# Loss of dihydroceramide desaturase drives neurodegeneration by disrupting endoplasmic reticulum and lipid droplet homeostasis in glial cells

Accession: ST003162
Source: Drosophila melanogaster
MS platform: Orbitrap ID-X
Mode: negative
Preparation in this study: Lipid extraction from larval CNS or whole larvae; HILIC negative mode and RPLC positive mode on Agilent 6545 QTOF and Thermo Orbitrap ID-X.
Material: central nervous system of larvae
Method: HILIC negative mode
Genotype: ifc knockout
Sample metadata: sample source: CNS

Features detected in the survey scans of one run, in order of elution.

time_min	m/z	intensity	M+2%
13.92	94.030	2.9e3	-
13.92	116.934	2.8e3	-
13.92	136.040	2.6e3	-
13.92	108.045	2.4e3	-
13.92	72.993	2.0e3	-
13.96	94.993	2.0e4	-
13.96	176.961	4.2e3	-
13.96	570.849	4.0e3	-
13.96	100.040	3.9e3	-
13.96	86.025	3.4e3	-
13.96	110.025	3.3e3	-
13.96	164.071	3.2e3	-
13.96	123.056	3.2e3	-
13.96	85.029	3.2e3	-
13.96	115.051	2.4e3	-
13.96	150.989	2.1e3	-
13.99	78.959	5.7e3	-
13.99	88.004	4.4e3	-
13.99	130.051	4.1e3	-
13.99	117.019	4.0e3	-
13.99	74.994	3.9e3	-
13.99	143.035	2.9e3	-
13.99	116.959	2.4e3	-
13.99	283.259	2.3e3	-
13.99	216.922	2.2e3	-
13.99	132.057	2.2e3	-
14.02	128.035	2.5e4	-
14.02	111.020	4.1e3	-
14.02	157.087	2.1e3	-
14.02	144.057	2.1e3	-
14.02	146.025	2.1e3	-
14.02	125.024	2.1e3	-
14.02	108.045	2.0e3	-
14.05	174.953	1.1e4	-
14.05	142.051	5.0e3	-
14.05	175.960	3.6e3	-
14.05	110.025	3.5e3	-
14.05	98.967	3.1e3	-
14.05	157.949	2.9e3	-
14.05	187.097	2.2e3	-
14.09	93.019	6.1e3	-
14.09	138.031	4.4e3	-
14.09	129.056	3.4e3	-
14.09	127.051	3.0e3	-
14.09	327.840	2.9e3	-
14.09	129.019	2.7e3	-
14.09	160.025	2.3e3	-
14.12	90.971	1.4e4	-
14.15	234.936	2.1e4	-
14.15	111.020	4.4e3	-
14.15	157.123	3.8e3	-
14.15	107.934	3.6e3	-
14.15	216.922	2.7e3	-
14.15	127.015	2.5e3	-
14.15	105.046	2.3e3	-
14.15	93.035	2.1e3	-
14.15	147.030	2.1e3	-
14.18	142.051	4.4e3	-
14.18	86.025	3.7e3	-
14.18	141.030	3.1e3	-
14.18	136.040	3.0e3	-
14.18	154.026	2.3e3	-
14.18	215.937	2.0e3	-
14.21	95.980	4.6e3	-
14.21	117.019	3.6e3	-
14.21	112.040	3.3e3	-
14.21	122.025	2.8e3	-
14.25	110.025	3.2e3	-
14.25	120.057	2.9e3	-
14.28	135.045	1.1e4	-
14.28	74.994	4.5e3	-
14.28	175.960	4.0e3	-
14.28	137.036	3.9e3	-
14.28	151.051	2.1e3	-
14.31	98.025	2.4e4	-
14.31	87.045	4.2e3	-
14.31	127.051	3.2e3	-
14.31	107.050	2.8e3	-
14.31	155.046	2.6e3	-
14.31	122.036	2.4e3	-
14.31	120.972	2.1e3	-
14.34	94.980	2.5e4	-
14.34	128.035	2.5e4	-
14.34	129.019	2.6e3	-
14.38	129.056	3.0e3	-
14.38	118.009	2.5e3	-
14.41	83.025	2.7e4	-
14.41	94.980	4.5e3	-
14.41	112.040	3.5e3	-
14.41	98.967	3.0e3	-
14.41	107.934	2.6e3	-
14.41	216.922	2.6e3	-
14.41	120.057	2.5e3	-
14.41	143.108	2.1e3	-
14.44	74.025	2.0e4	-
14.44	102.020	3.9e3	-
14.44	162.982	2.5e3	-
14.44	158.950	2.3e3	-
14.47	106.041	3.9e3	-
14.47	111.056	3.8e3	-
14.47	112.004	3.2e3	-
14.47	116.025	2.9e3	-
14.47	150.989	2.3e3	-
14.47	81.046	2.1e3	-
14.50	99.019	8.3e3	-
14.50	142.051	4.9e3	-
14.50	132.020	4.7e3	-
14.50	173.494	4.4e3	-
14.50	157.087	2.2e3	-
14.50	88.988	2.0e3	-
14.54	91.030	2.0e4	-
14.54	112.052	5.0e3	-
14.54	133.041	4.0e3	-
14.54	94.030	3.7e3	-
14.54	118.009	2.8e3	-
14.54	118.041	2.8e3	-
14.54	120.972	2.7e3	-
14.54	94.001	2.2e3	-
14.54	108.045	2.2e3	-
14.54	154.960	2.0e3	-
14.57	157.052	7.7e3	-
14.57	107.025	4.7e3	-
14.57	112.004	3.4e3	-
14.57	110.025	3.4e3	-
14.57	141.030	3.1e3	-
14.57	125.024	2.3e3	-
14.60	78.959	5.2e3	-
14.60	114.936	4.6e3	-
14.60	96.960	4.3e3	-
14.60	194.906	4.1e3	-
14.60	171.103	3.4e3	-
14.60	146.025	2.1e3	-
14.63	93.019	6.9e3	-
14.63	157.123	4.8e3	-
14.63	127.051	2.8e3	-
14.63	144.020	2.5e3	-
14.63	132.057	2.3e3	-
14.63	283.259	2.1e3	-
14.66	125.900	4.7e3	-
14.66	102.020	3.7e3	-
14.66	122.025	2.9e3	-
14.66	131.036	2.0e3	-
14.70	112.985	2.5e4	-
14.70	74.994	4.4e3	-
14.70	96.009	4.1e3	-
14.70	137.035	3.8e3	-
14.70	159.031	3.0e3	-
14.70	115.040	2.9e3	-
14.70	158.036	2.7e3	-
14.70	129.019	2.6e3	-
14.70	122.036	2.3e3	-
14.70	187.097	2.3e3	-
14.70	144.057	2.3e3	-
14.70	67.030	2.0e3	-
14.73	120.057	3.2e3	-
14.73	98.967	3.0e3	-
14.73	127.051	2.8e3	-
14.73	116.934	2.6e3	-
14.73	162.982	2.6e3	-
14.73	199.170	2.5e3	-
14.73	150.989	2.4e3	-
14.76	114.936	5.7e3	-
14.76	176.961	3.6e3	-
14.76	111.056	2.7e3	-
14.79	78.959	4.5e3	-
14.83	93.008	2.4e4	-
14.83	97.040	6.3e3	-
14.83	88.988	2.2e3	-
14.83	120.972	2.0e3	-
14.83	101.061	2.0e3	-
14.86	112.985	2.5e4	-
14.86	111.020	5.1e3	-
14.86	124.040	4.7e3	-
14.86	87.045	3.8e3	-
14.86	162.031	3.0e3	-
14.86	150.056	2.1e3	-
14.89	93.019	6.4e3	-
14.89	112.051	4.7e3	-
14.89	130.041	3.4e3	-
14.89	76.970	3.2e3	-
14.89	151.051	2.4e3	-
14.89	122.036	2.1e3	-
14.92	93.000	1.0e4	-
14.92	114.936	6.4e3	-
14.92	85.029	3.5e3	-
14.92	132.057	2.4e3	-
14.92	93.034	2.4e3	-
14.92	127.015	2.4e3	-
14.92	142.041	2.3e3	-
14.96	128.035	2.7e4	-
14.96	100.040	4.7e3	-
14.96	138.031	4.5e3	-
14.96	102.020	4.2e3	-
14.96	86.025	3.6e3	-
14.96	98.967	3.0e3	-
14.96	162.982	2.7e3	-
14.99	68.014	1.9e4	-
14.99	106.041	4.4e3	-
14.99	173.495	4.4e3	-
14.99	117.019	3.6e3	-
